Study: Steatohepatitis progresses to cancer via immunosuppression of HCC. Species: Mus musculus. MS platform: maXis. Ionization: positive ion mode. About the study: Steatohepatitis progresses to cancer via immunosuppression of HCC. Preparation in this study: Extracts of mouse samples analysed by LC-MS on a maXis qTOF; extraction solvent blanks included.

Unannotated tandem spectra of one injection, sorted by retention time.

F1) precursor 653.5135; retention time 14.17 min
[mz 653.5163; intensity 100 / mz 651.5042; intensity 7 / mz 651.5866; intensity 7 / mz 275.1642; intensity 5 / mz 651.4391; intensity 5 / mz 636.6349; intensity 5 / mz 651.9728; intensity 5 / mz 346.2625; intensity 4 / mz 618.5487; intensity 4 / mz 651.9126; intensity 4]

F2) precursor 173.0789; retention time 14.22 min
[mz 173.0782; intensity 100 / mz 118.8721; intensity 11 / mz 118.0627; intensity 7 / mz 141.9595; intensity 7 / mz 133.9307; intensity 5]

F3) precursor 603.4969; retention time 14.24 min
[mz 603.4973; intensity 100 / mz 347.2560; intensity 7 / mz 601.5767; intensity 6 / mz 164.9212; intensity 6 / mz 590.4629; intensity 5 / mz 601.4894; intensity 5 / mz 601.5309; intensity 5 / mz 97.0669; intensity 4 / mz 348.2554; intensity 4 / mz 338.2704; intensity 4]

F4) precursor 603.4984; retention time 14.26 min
[mz 603.4973; intensity 100 / mz 601.4699; intensity 10 / mz 600.5616; intensity 8 / mz 601.5292; intensity 8 / mz 347.2660; intensity 7 / mz 348.2563; intensity 7 / mz 536.3398; intensity 6 / mz 600.4752; intensity 6 / mz 590.4572; intensity 6 / mz 533.4246; intensity 5]

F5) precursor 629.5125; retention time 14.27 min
[mz 629.5140; intensity 100 / mz 562.5167; intensity 14 / mz 627.4893; intensity 13 / mz 314.2861; intensity 5 / mz 347.2761; intensity 5 / mz 626.4653; intensity 4 / mz 627.5837; intensity 4 / mz 563.5056; intensity 4 / mz 626.3849; intensity 4 / mz 299.2708; intensity 3]

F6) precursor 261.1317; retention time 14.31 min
[mz 261.1305; intensity 100 / mz 189.0976; intensity 17 / mz 218.1387; intensity 13 / mz 185.8828; intensity 12 / mz 103.0130; intensity 11 / mz 165.1263; intensity 11 / mz 238.8811; intensity 9]

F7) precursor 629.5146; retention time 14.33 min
[mz 629.5117; intensity 100 / mz 626.4915; intensity 12 / mz 347.2580; intensity 11 / mz 562.5142; intensity 9 / mz 626.5892; intensity 8 / mz 627.4866; intensity 7 / mz 626.3964; intensity 5 / mz 85.1022; intensity 5 / mz 121.1039; intensity 4 / mz 244.1798; intensity 4]

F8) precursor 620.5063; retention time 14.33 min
[mz 620.5057; intensity 100 / mz 604.4757; intensity 30 / mz 605.4774; intensity 30 / mz 618.4917; intensity 16 / mz 188.1091; intensity 14 / mz 202.1279; intensity 13 / mz 606.4843; intensity 6 / mz 617.4910; intensity 6 / mz 539.3141; intensity 5 / mz 113.9786; intensity 5]

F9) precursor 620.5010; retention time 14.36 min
[mz 620.5071; intensity 100 / mz 604.4734; intensity 59 / mz 605.4735; intensity 21 / mz 606.4811; intensity 14 / mz 142.9393; intensity 11 / mz 202.1296; intensity 10 / mz 618.4463; intensity 10 / mz 618.4908; intensity 9 / mz 576.4438; intensity 8 / mz 217.1481; intensity 7]

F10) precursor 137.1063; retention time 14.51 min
[mz 137.1062; intensity 100 / mz 137.0679; intensity 11 / mz 136.0744; intensity 10 / mz 136.8807; intensity 4]

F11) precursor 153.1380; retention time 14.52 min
[mz 153.1385; intensity 100 / mz 97.0639; intensity 3 / mz 136.0784; intensity 2 / mz 137.0564; intensity 2 / mz 137.1113; intensity 2 / mz 111.0883; intensity 1]

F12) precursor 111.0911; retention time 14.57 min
[mz 111.0909; intensity 100 / mz 89.0002; intensity 19 / mz 106.0145; intensity 16 / mz 100.0112; intensity 8]

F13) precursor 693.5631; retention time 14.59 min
[mz 693.5601; intensity 100 / mz 216.9216; intensity 4 / mz 691.4587; intensity 4 / mz 101.0714; intensity 4 / mz 420.8869; intensity 3 / mz 690.8351; intensity 3 / mz 667.7757; intensity 3 / mz 668.1190; intensity 3 / mz 415.2820; intensity 2 / mz 690.5452; intensity 2]

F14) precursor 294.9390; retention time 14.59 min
[mz 158.9664; intensity 100 / mz 90.9752; intensity 99 / mz 226.9507; intensity 93 / mz 226.8961; intensity 26 / mz 159.9731; intensity 13 / mz 214.0982; intensity 12 / mz 227.9571; intensity 11 / mz 214.1446; intensity 10 / mz 143.0726; intensity 10 / mz 253.1107; intensity 10]

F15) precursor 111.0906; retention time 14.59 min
[mz 111.0914; intensity 100 / mz 106.0132; intensity 24 / mz 80.0872; intensity 13 / mz 97.0098; intensity 10]

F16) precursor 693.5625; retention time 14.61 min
[mz 693.5623; intensity 100 / mz 691.4594; intensity 6 / mz 420.8791; intensity 4 / mz 422.8792; intensity 4 / mz 430.9099; intensity 4 / mz 226.9529; intensity 3 / mz 556.8506; intensity 3 / mz 101.0683; intensity 3 / mz 668.4686; intensity 3 / mz 421.8824; intensity 3]

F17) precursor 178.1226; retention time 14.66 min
[mz 178.1241; intensity 100 / mz 119.0471; intensity 12 / mz 137.1098; intensity 6 / mz 135.9228; intensity 2 / mz 124.1075; intensity 2 / mz 152.0942; intensity 2]

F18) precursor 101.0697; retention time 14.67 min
[mz 101.0697; intensity 100 / mz 98.0070; intensity 12 / mz 89.0012; intensity 4 / mz 87.9968; intensity 3 / mz 90.0002; intensity 2 / mz 79.9958; intensity 2 / mz 98.9967; intensity 2 / mz 76.9302; intensity 2 / mz 89.0199; intensity 2 / mz 97.0083; intensity 2]

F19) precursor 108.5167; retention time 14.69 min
[mz 98.0126; intensity 100 / mz 87.0028; intensity 79 / mz 96.0084; intensity 57 / mz 82.9943; intensity 47 / mz 89.0057; intensity 32 / mz 85.0066; intensity 21 / mz 78.9972; intensity 19 / mz 88.0016; intensity 15 / mz 104.0158; intensity 14 / mz 90.0053; intensity 14]

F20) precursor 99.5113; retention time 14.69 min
[mz 97.0089; intensity 100 / mz 88.0019; intensity 46 / mz 98.0063; intensity 17 / mz 87.0039; intensity 17 / mz 79.9944; intensity 10 / mz 96.0050; intensity 9 / mz 78.9965; intensity 8 / mz 88.9965; intensity 8 / mz 77.9974; intensity 7 / mz 92.9494; intensity 7]

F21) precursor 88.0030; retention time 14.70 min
[mz 78.9993; intensity 100 / mz 77.9864; intensity 70 / mz 86.0063; intensity 49]

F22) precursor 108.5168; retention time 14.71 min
[mz 87.0021; intensity 100 / mz 96.0082; intensity 57 / mz 98.0132; intensity 55 / mz 86.0061; intensity 27 / mz 99.9482; intensity 17 / mz 77.9954; intensity 17 / mz 88.0031; intensity 11 / mz 84.0030; intensity 6 / mz 98.0680; intensity 6 / mz 98.1178; intensity 5]

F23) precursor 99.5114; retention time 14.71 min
[mz 97.0086; intensity 100 / mz 88.0024; intensity 60 / mz 98.0049; intensity 40 / mz 87.0019; intensity 39 / mz 96.0083; intensity 32 / mz 79.9966; intensity 12 / mz 93.9917; intensity 8 / mz 77.9980; intensity 6 / mz 91.0041; intensity 5 / mz 92.9975; intensity 4]

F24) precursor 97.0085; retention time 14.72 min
[mz 87.0009; intensity 100]

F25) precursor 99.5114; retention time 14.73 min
[mz 97.0086; intensity 100 / mz 88.0027; intensity 80 / mz 87.0038; intensity 75 / mz 98.0064; intensity 46 / mz 96.0095; intensity 33 / mz 82.9958; intensity 8 / mz 88.9993; intensity 7 / mz 78.9962; intensity 7 / mz 77.9978; intensity 6 / mz 92.9424; intensity 4]

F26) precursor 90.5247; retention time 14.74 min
[mz 87.0026; intensity 100 / mz 88.0026; intensity 28 / mz 88.0219; intensity 13 / mz 78.9971; intensity 12 / mz 77.9980; intensity 11 / mz 88.9989; intensity 7 / mz 83.9980; intensity 3 / mz 79.9967; intensity 3 / mz 79.0202; intensity 3]

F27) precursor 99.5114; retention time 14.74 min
[mz 97.0084; intensity 100 / mz 87.0035; intensity 86 / mz 88.0030; intensity 39 / mz 96.0081; intensity 27 / mz 98.0071; intensity 19 / mz 89.0011; intensity 14 / mz 92.9477; intensity 13 / mz 88.0212; intensity 12 / mz 78.9965; intensity 7 / mz 84.9925; intensity 5]

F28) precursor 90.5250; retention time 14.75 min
[mz 87.0029; intensity 100 / mz 88.0031; intensity 33 / mz 88.0208; intensity 16 / mz 77.9975; intensity 12 / mz 79.0173; intensity 6 / mz 88.9992; intensity 5 / mz 87.0294; intensity 3 / mz 82.9980; intensity 3 / mz 86.9661; intensity 3 / mz 78.9974; intensity 2]

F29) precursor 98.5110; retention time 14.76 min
[mz 97.0080; intensity 100 / mz 96.0090; intensity 99 / mz 87.0026; intensity 68 / mz 77.9969; intensity 42 / mz 89.0087; intensity 24 / mz 82.9950; intensity 23 / mz 79.9941; intensity 20 / mz 88.0036; intensity 17 / mz 92.9447; intensity 10]

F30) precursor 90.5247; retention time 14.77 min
[mz 87.0031; intensity 100 / mz 88.0216; intensity 22 / mz 88.0042; intensity 17 / mz 77.9967; intensity 13 / mz 82.9969; intensity 4 / mz 87.0628; intensity 3 / mz 88.0926; intensity 3 / mz 79.0150; intensity 3 / mz 86.0208; intensity 2]
